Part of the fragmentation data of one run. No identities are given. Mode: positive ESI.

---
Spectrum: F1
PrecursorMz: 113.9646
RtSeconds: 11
peaks:
  97.070: 16
  86.068: 19
  79.061: 37
  73.052: 15
  72.942: 100
  69.073: 33
  67.055: 10
  61.014: 3
  55.940: 27
  44.018: 27
  41.044: 13

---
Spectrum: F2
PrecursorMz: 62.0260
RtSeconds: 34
peaks:
  60.510: 9
  50.991: 7
  49.989: 100
  42.037: 20
  40.989: 21
  40.020: 7

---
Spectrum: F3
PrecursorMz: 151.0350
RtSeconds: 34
peaks:
  114.988: 4
  110.009: 23
  96.989: 5
  86.994: 4
  68.984: 100
  66.022: 13

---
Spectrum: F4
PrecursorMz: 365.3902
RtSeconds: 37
peaks:
  344.887: 4
  214.918: 100
  170.929: 36
  140.915: 28
  84.959: 9

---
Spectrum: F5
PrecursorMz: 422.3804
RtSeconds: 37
peaks:
  214.933: 17
  214.919: 100
  186.919: 4
  170.927: 17
  140.916: 31
  84.961: 16

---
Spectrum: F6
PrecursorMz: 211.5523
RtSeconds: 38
peaks:
  201.008: 7
  182.991: 6
  170.993: 5
  158.994: 12
  152.984: 3
  110.975: 27
  99.043: 3
  98.976: 100
  97.028: 7
  94.981: 3
  85.029: 10
  84.961: 4
  82.981: 4
  81.035: 4
  73.030: 7
  71.953: 8
  69.034: 4
  68.966: 17
  57.039: 4
  56.966: 14
  45.036: 5
  43.022: 4

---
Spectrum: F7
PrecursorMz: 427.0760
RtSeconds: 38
peaks:
  427.075: 48
  381.072: 49
  321.050: 22
  307.038: 5
  261.028: 100
  243.017: 82
  231.020: 6
  219.017: 4
  201.007: 28
  182.996: 64
  170.996: 23
  158.997: 30
  152.984: 3
  144.982: 5
  143.000: 14
  140.986: 11
  124.991: 8
  110.974: 11
  98.975: 40

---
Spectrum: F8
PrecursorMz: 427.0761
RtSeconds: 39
peaks:
  427.078: 79
  381.070: 58
  321.050: 27
  279.038: 3
  261.028: 100
  247.030: 3
  243.018: 77
  231.017: 6
  219.018: 4
  213.005: 4
  206.045: 4
  201.006: 32
  182.996: 76
  170.996: 13
  158.996: 31
  152.988: 5
  144.982: 5
  143.001: 10
  140.986: 16
  124.991: 10
  110.975: 11
  98.975: 46

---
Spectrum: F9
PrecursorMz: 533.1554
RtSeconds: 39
peaks:
  533.152: 4
  441.095: 8
  381.070: 28
  362.097: 100
  321.050: 6
  281.070: 38
  279.038: 4
  272.065: 18
  261.029: 18
  243.017: 9
  231.021: 5
  219.016: 9
  201.005: 3
  200.044: 8
  191.037: 18
  182.995: 4
  182.033: 13
  170.996: 5
  161.029: 4
  158.995: 10
  145.050: 4
  85.030: 6

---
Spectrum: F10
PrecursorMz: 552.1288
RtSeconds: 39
peaks:
  552.129: 100
  492.107: 14
  381.068: 81
  362.089: 5
  321.047: 14
  300.042: 11
  291.039: 39
  281.072: 8
  270.034: 26
  261.029: 9
  240.021: 36
  231.015: 14
  210.011: 10
  201.006: 23
  195.006: 9
  189.006: 6
  182.030: 5
  180.001: 40
  164.997: 7
  158.993: 8
  149.994: 11
  134.985: 7

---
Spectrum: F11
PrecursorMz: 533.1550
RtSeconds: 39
peaks:
  533.149: 7
  441.091: 9
  381.071: 25
  362.095: 100
  321.048: 7
  281.070: 38
  279.039: 4
  272.064: 21
  263.062: 5
  261.028: 13
  243.017: 9
  231.017: 5
  219.017: 8
  201.006: 6
  200.045: 9
  191.038: 18
  182.996: 5
  182.033: 15
  170.996: 6
  158.996: 8
  145.050: 4
  85.029: 7

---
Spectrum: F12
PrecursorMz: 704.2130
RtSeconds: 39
peaks:
  533.655: 13
  533.153: 58
  531.466: 3
  441.095: 5
  381.071: 6
  362.096: 100
  281.071: 31
  272.064: 14
  261.028: 5
  200.042: 6
  191.037: 7
  182.035: 8

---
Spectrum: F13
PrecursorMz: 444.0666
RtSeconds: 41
peaks:
  444.066: 100
  381.072: 26
  321.049: 12
  300.027: 3
  282.013: 23
  261.028: 54
  243.017: 55
  231.026: 3
  221.993: 6
  213.006: 3
  201.006: 31
  189.014: 3
  182.995: 39
  170.997: 17
  158.995: 44
  152.987: 9
  143.004: 6
  140.985: 9
  124.992: 6
  110.975: 8
  98.976: 33
  97.028: 4

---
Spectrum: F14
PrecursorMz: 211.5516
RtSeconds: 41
peaks:
  201.001: 4
  158.992: 24
  143.000: 4
  140.984: 5
  136.989: 6
  127.034: 4
  110.974: 21
  99.979: 5
  98.974: 100
  97.028: 7
  94.981: 4
  85.026: 6
  84.960: 6
  73.031: 7
  71.952: 8
  69.034: 13
  68.965: 17
  57.034: 3

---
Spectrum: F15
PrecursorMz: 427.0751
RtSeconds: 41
peaks:
  427.078: 77
  381.074: 53
  321.044: 33
  261.028: 79
  243.017: 100
  231.017: 6
  201.007: 33
  182.998: 90
  170.995: 41
  158.997: 40
  143.001: 13
  140.987: 15
  124.996: 6
  124.988: 5
  110.984: 4
  110.973: 8
  98.975: 55
  84.962: 9

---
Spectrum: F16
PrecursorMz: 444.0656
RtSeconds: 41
peaks:
  444.065: 100
  381.070: 23
  321.051: 13
  282.015: 17
  264.000: 3
  261.026: 53
  243.020: 47
  231.016: 4
  221.994: 3
  219.019: 3
  213.004: 4
  201.007: 25
  182.996: 33
  177.006: 2
  170.998: 18
  158.996: 46
  152.986: 3
  143.001: 7
  140.988: 8
  124.992: 5
  110.975: 10
  98.976: 36

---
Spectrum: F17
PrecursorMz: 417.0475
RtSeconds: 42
peaks:
  417.044: 43
  381.090: 12
  381.067: 56
  321.051: 18
  279.036: 16
  261.026: 76
  243.017: 100
  231.020: 16
  201.005: 34
  182.996: 76
  170.996: 42
  158.996: 52
  156.981: 5
  145.051: 6
  143.001: 15
  140.984: 13
  110.974: 23
  98.976: 64

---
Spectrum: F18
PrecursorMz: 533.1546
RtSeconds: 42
peaks:
  533.148: 11
  441.104: 5
  381.073: 34
  362.101: 100
  281.069: 65
  272.065: 41
  262.029: 4
  261.027: 23
  243.021: 13
  243.009: 6
  201.010: 10
  200.043: 7
  191.038: 18
  182.998: 7
  182.034: 22
  170.994: 9
  161.025: 8
  158.998: 8
  109.033: 8
  98.978: 4
  97.028: 4
  85.029: 8

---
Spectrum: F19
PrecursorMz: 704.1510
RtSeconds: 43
peaks:
  533.151: 52
  515.101: 23
  381.075: 29
  365.111: 12
  362.156: 28
  362.111: 14
  362.093: 100
  361.151: 25
  360.148: 42
  345.147: 11
  327.116: 16
  326.120: 10
  325.114: 30
  281.072: 36
  272.073: 21
  261.027: 20
  219.015: 15
  191.037: 11
  164.061: 11
  163.062: 32
  145.048: 30
  85.028: 13

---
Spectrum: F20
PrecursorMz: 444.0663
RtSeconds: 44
peaks:
  444.062: 100
  381.081: 10
  381.063: 19
  321.043: 14
  282.015: 16
  282.005: 20
  261.029: 76
  243.038: 5
  243.018: 59
  219.030: 4
  219.014: 4
  201.009: 24
  182.999: 37
  170.997: 23
  158.996: 42
  152.989: 4
  143.001: 6
  140.986: 7
  110.976: 6
  98.976: 40

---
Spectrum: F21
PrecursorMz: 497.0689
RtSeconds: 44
peaks:
  444.092: 20
  444.063: 100
  417.048: 75
  381.071: 62
  321.043: 6
  261.028: 90
  243.019: 35
  201.006: 7
  182.994: 26
  170.995: 4
  158.997: 24
  98.975: 6

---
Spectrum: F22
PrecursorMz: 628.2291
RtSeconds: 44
peaks:
  360.156: 98
  325.118: 5
  325.107: 15
  286.112: 60
  282.028: 7
  163.058: 100
  145.050: 41
  127.037: 18
  85.030: 26

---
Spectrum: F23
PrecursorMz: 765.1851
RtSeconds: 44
peaks:
  423.073: 100
  405.067: 23
  366.112: 5
  365.109: 63
  365.092: 16
  163.061: 22
  145.051: 7
  127.041: 6
  85.031: 5

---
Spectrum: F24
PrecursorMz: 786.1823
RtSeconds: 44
peaks:
  786.175: 27
  723.187: 12
  444.062: 100
  441.095: 7
  381.066: 14
  365.104: 4
  282.012: 3
  261.024: 10
  243.015: 5

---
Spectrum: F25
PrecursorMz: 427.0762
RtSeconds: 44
peaks:
  427.076: 40
  381.075: 50
  381.065: 9
  321.039: 22
  261.027: 100
  243.020: 53
  201.009: 40
  200.985: 7
  182.994: 74
  170.999: 10
  158.993: 20
  142.999: 9
  124.989: 11
  98.975: 54

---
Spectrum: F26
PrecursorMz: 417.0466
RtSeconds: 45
peaks:
  381.066: 49
  321.051: 35
  261.026: 88
  243.018: 100
  219.019: 5
  201.005: 19
  182.997: 34
  182.986: 5
  170.994: 43
  158.998: 32
  140.986: 16
  124.986: 9
  110.980: 19
  98.976: 19
  94.982: 3

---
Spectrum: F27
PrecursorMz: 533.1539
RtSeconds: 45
peaks:
  381.085: 4
  381.069: 17
  362.097: 100
  281.073: 36
  272.063: 13
  261.030: 41
  219.016: 9
  200.043: 6
  191.036: 22
  182.031: 13
  170.991: 8
  163.058: 11
  158.996: 7
  127.041: 4
  85.028: 8
  69.033: 5

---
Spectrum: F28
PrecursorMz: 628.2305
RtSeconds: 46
peaks:
  365.120: 23
  360.152: 90
  325.119: 77
  286.114: 100
  269.090: 10
  206.049: 4
  163.059: 98
  145.049: 43
  109.031: 12
  107.051: 9
  85.030: 29

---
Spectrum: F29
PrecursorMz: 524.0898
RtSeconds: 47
peaks:
  444.104: 7
  444.066: 100
  381.072: 9
  321.042: 6
  261.026: 22
  243.019: 21
  182.997: 9
  182.085: 24
  165.059: 6
  163.056: 10
  158.998: 10
  145.049: 13
  98.973: 9
  86.036: 3

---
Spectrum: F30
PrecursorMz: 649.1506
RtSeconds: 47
peaks:
  649.152: 100
  619.170: 10
  619.147: 7
  619.112: 7
  444.065: 9
  381.082: 14
  367.061: 3
  365.101: 11
  337.042: 8
  307.041: 12
  277.021: 5
  245.031: 20
  243.031: 2
  163.062: 13
  145.051: 6
  85.030: 4

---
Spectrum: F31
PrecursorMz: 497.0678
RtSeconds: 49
peaks:
  444.066: 100
  417.050: 22
  417.022: 15
  381.079: 21
  381.052: 36
  261.031: 44
  261.017: 6
  243.025: 34
  243.015: 11
  201.006: 5
  182.997: 5
  159.001: 21
  98.979: 18

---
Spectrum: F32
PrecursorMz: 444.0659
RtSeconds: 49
peaks:
  444.068: 100
  381.080: 34
  321.048: 24
  303.061: 6
  282.021: 11
  282.010: 4
  263.991: 16
  261.028: 75
  243.015: 81
  231.019: 5
  219.017: 10
  201.008: 56
  182.999: 47
  170.997: 54
  158.997: 86
  152.991: 8
  149.995: 4
  142.999: 26
  140.982: 3
  124.990: 6
  110.976: 12
  98.976: 37

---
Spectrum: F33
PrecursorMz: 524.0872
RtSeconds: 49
peaks:
  444.064: 100
  381.073: 5
  381.065: 8
  353.090: 4
  261.031: 19
  243.024: 12

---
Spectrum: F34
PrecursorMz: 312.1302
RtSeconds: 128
peaks:
  312.128: 100
  294.119: 8
  280.109: 45
  280.093: 11
  222.109: 14
  210.102: 10
  208.083: 46
  191.053: 9
  163.061: 32
  149.045: 6
  122.034: 18

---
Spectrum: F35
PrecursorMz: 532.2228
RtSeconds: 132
peaks:
  247.118: 100
  229.101: 5
  215.086: 16
  197.083: 3
  159.060: 12
  149.022: 7
  141.052: 9
  127.039: 11
  109.028: 23
  99.044: 4
  97.029: 4
  71.050: 5
  69.034: 6
  43.061: 4

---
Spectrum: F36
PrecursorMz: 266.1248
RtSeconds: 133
peaks:
  266.122: 49
  235.090: 7
  234.097: 100
  218.105: 9
  217.093: 3
  206.100: 13
  205.098: 5
  203.053: 16
  175.059: 35
  164.057: 3
  136.049: 6
  134.035: 3
  133.050: 4
  120.057: 3
  119.049: 3
  119.029: 9
  118.043: 4

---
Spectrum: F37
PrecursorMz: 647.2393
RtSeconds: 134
peaks:
  647.239: 16
  329.142: 24
  329.132: 30
  329.115: 11
  301.103: 100
  259.095: 58
  241.085: 30
  241.077: 10
  182.045: 84
  140.039: 7
  135.058: 5
  111.060: 11
  84.042: 4

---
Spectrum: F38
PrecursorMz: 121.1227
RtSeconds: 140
peaks:
  61.065: 7
  43.058: 100
  41.042: 68

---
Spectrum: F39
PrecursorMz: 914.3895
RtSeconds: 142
peaks:
  737.307: 32
  529.219: 14
  353.143: 17
  194.098: 8
  177.073: 100
  127.037: 10

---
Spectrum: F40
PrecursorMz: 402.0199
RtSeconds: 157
peaks:
  402.017: 58
  322.066: 5
  322.057: 12
  233.013: 6
  190.964: 4
  132.102: 100
  84.962: 12
  83.051: 4

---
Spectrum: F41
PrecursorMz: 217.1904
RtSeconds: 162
peaks:
  173.083: 42
  155.102: 15
  155.070: 56
  142.074: 10
  137.096: 12
  129.068: 9
  111.115: 33
  111.044: 53
  109.104: 18
  101.059: 19
  99.044: 10
  89.057: 24
  84.962: 29
  83.050: 49
  73.070: 18
  69.071: 54
  67.055: 18
  55.060: 11
  55.056: 22
  46.069: 100
  45.037: 14
  41.042: 22

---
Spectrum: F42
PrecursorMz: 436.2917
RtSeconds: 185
peaks:
  436.291: 100
  350.252: 12
  238.064: 5
  149.019: 3
  87.044: 38

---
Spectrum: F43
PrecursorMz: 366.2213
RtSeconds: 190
peaks:
  366.218: 100
  101.060: 79
  88.078: 98
  46.068: 18

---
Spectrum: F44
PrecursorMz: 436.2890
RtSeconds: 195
peaks:
  436.289: 100
  358.117: 1
  350.260: 11
  179.035: 1
  167.034: 1
  149.026: 7
  137.058: 2
  129.063: 1
  113.132: 2
  87.045: 39
  46.066: 2

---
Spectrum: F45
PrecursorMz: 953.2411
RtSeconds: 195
peaks:
  953.229: 6
  935.280: 20
  935.236: 100
  932.365: 5
  917.251: 11
  917.216: 25
  917.182: 5
  907.217: 6
  823.195: 6
  823.170: 4
  719.132: 3
  711.135: 3
  699.122: 3
  599.128: 5
  493.099: 4
  451.112: 4
  359.093: 9

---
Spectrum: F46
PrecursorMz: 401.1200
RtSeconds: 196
peaks:
  401.120: 100
  383.118: 67
  341.105: 3
  341.083: 6
  329.064: 3
  325.060: 6
  297.066: 21
  295.203: 10
  260.805: 5
  256.072: 2
  245.075: 7
  235.975: 9
  147.043: 11
  86.100: 7
  73.028: 5
  72.083: 4

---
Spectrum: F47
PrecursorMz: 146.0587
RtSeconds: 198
peaks:
  118.064: 83
  117.057: 43
  110.103: 6
  100.956: 8
  91.056: 100
  90.045: 11
  89.040: 27
  85.963: 5
  84.959: 6
  72.937: 24
  71.932: 8
  68.053: 4
  65.040: 20
  57.934: 4
  55.939: 6
  55.058: 6

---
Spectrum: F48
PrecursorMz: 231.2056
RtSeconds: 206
peaks:
  186.151: 21
  169.130: 16
  169.116: 12
  151.113: 4
  128.064: 10
  123.008: 3
  115.055: 13
  98.973: 9
  91.051: 9
  84.961: 27
  81.069: 22
  72.937: 10
  67.053: 5
  57.072: 7
  55.059: 9
  46.069: 100

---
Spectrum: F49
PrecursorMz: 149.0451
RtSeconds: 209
peaks:
  149.044: 10
  133.013: 100
  121.029: 19
  115.002: 56
  102.967: 7
  93.033: 24
  91.053: 5
  88.951: 4
  79.056: 3
  75.027: 25
  73.047: 27
  71.031: 4
  65.041: 43
  61.014: 6
  46.998: 3
  45.018: 7
  43.002: 6

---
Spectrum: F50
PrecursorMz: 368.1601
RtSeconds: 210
peaks:
  368.158: 81
  351.233: 26
  333.140: 39
  313.126: 50
  313.112: 100
  305.166: 37
  297.075: 85
  283.048: 24
  281.082: 24
  253.089: 45
  223.068: 32
  137.058: 17
  107.049: 15
  105.068: 7
  101.066: 14
  101.058: 32

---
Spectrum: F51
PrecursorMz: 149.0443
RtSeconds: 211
peaks:
  149.045: 13
  133.013: 100
  121.027: 6
  115.004: 54
  102.966: 11
  93.032: 5
  91.053: 3
  75.027: 27
  73.048: 24
  71.032: 9
  65.041: 18
  61.012: 5
  46.997: 8
  45.018: 9
  44.983: 5
  43.002: 4

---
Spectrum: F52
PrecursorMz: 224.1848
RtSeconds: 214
peaks:
  208.035: 17
  207.156: 20
  194.054: 5
  192.003: 3
  151.092: 12
  133.086: 18
  101.096: 17
  89.060: 81
  57.072: 24
  55.057: 13
  45.037: 100
  43.024: 9
  41.044: 11

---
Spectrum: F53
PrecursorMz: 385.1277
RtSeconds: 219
peaks:
  385.127: 100
  367.121: 26
  367.111: 5
  355.121: 2
  353.074: 2
  337.069: 9
  313.068: 15
  270.051: 4
  242.057: 6
  211.040: 2
  175.041: 5
  167.073: 2
  137.026: 4
  107.052: 1
  79.056: 2

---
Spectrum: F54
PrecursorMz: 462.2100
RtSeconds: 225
peaks:
  445.217: 7
  429.111: 14
  429.083: 11
  416.121: 3
  399.139: 83
  385.141: 7
  385.119: 15
  381.128: 28
  367.122: 46
  367.109: 24
  349.098: 13
  341.016: 38
  327.100: 65
  327.083: 100
  313.056: 9
  297.069: 51
  284.074: 9
  191.071: 7
  149.026: 4
  137.063: 8
  137.021: 6
  73.045: 7

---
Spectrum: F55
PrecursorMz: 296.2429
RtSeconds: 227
peaks:
  251.190: 35
  195.129: 13
  149.025: 9
  145.119: 8
  89.062: 18
  46.068: 100
  45.037: 8

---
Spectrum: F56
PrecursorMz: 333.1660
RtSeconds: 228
peaks:
  333.164: 100
  273.109: 9
  244.035: 13
  223.062: 8
  211.070: 20
  195.064: 42
  167.067: 14
  165.057: 14
  155.091: 3
  147.014: 13
  91.057: 5
  79.058: 18

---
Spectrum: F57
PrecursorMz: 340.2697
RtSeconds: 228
peaks:
  297.065: 8
  295.209: 73
  145.122: 11
  133.085: 8
  101.094: 21
  89.067: 4
  89.061: 25
  46.068: 100
  45.040: 8

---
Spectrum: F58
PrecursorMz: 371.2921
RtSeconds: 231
peaks:
  355.071: 86
  308.224: 56
  291.189: 10
  285.012: 10
  281.055: 28
  273.178: 8
  267.001: 100
  265.033: 12
  250.967: 56
  248.984: 23
  248.200: 7
  234.176: 7
  219.143: 9
  207.027: 13
  161.017: 8
  149.046: 7
  147.069: 11
  139.118: 7
  129.057: 7
  111.046: 11
  93.073: 7
  73.047: 68

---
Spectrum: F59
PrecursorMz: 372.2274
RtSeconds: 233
peaks:
  356.095: 29
  356.072: 54
  296.049: 20
  283.209: 19
  282.046: 26
  268.994: 25
  268.002: 100
  266.999: 44
  251.971: 55
  249.988: 39
  208.043: 17
  145.102: 9
  129.068: 35
  86.098: 18
  74.047: 23
  73.049: 55
  46.068: 8
  45.018: 5

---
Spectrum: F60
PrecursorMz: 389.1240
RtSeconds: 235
peaks:
  389.127: 63
  356.071: 75
  353.139: 100
  343.124: 10
  329.105: 58
  315.073: 28
  297.083: 28
  233.123: 16
  219.109: 16
  207.030: 23
  195.067: 22
  179.075: 7
  165.052: 21
  149.025: 19
  147.078: 19
  141.092: 19
  137.025: 28
  107.052: 25
  73.048: 14
  67.052: 4

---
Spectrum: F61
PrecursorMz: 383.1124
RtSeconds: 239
peaks:
  353.064: 100
  323.117: 82
  279.106: 38
  262.071: 12
  261.097: 25
  261.056: 61
  231.077: 46
  220.044: 34

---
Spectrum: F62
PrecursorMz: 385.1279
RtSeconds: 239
peaks:
  385.124: 100
  367.121: 45
  357.130: 7
  353.102: 5
  339.121: 29
  337.065: 7
  313.057: 7
  311.115: 11
  309.083: 22
  295.057: 15
  285.082: 8
  264.074: 4
  255.057: 4
  233.089: 4
  205.091: 7
  189.097: 7
  165.062: 6
  163.072: 6
  147.051: 6
  123.045: 4
  107.046: 8
  59.054: 4

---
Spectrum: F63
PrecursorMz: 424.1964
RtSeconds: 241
peaks:
  406.122: 10
  389.164: 13
  371.193: 8
  317.103: 93
  279.123: 9
  251.125: 29
  207.065: 100
  179.069: 60
  151.073: 6
  149.061: 10

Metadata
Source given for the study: unidentified soil organisms
MS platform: TripleTOF 5600
Sample: method: positive mode, TripleTOF 5600; material: soil
Dataset: Nitrogen deposition soil samples
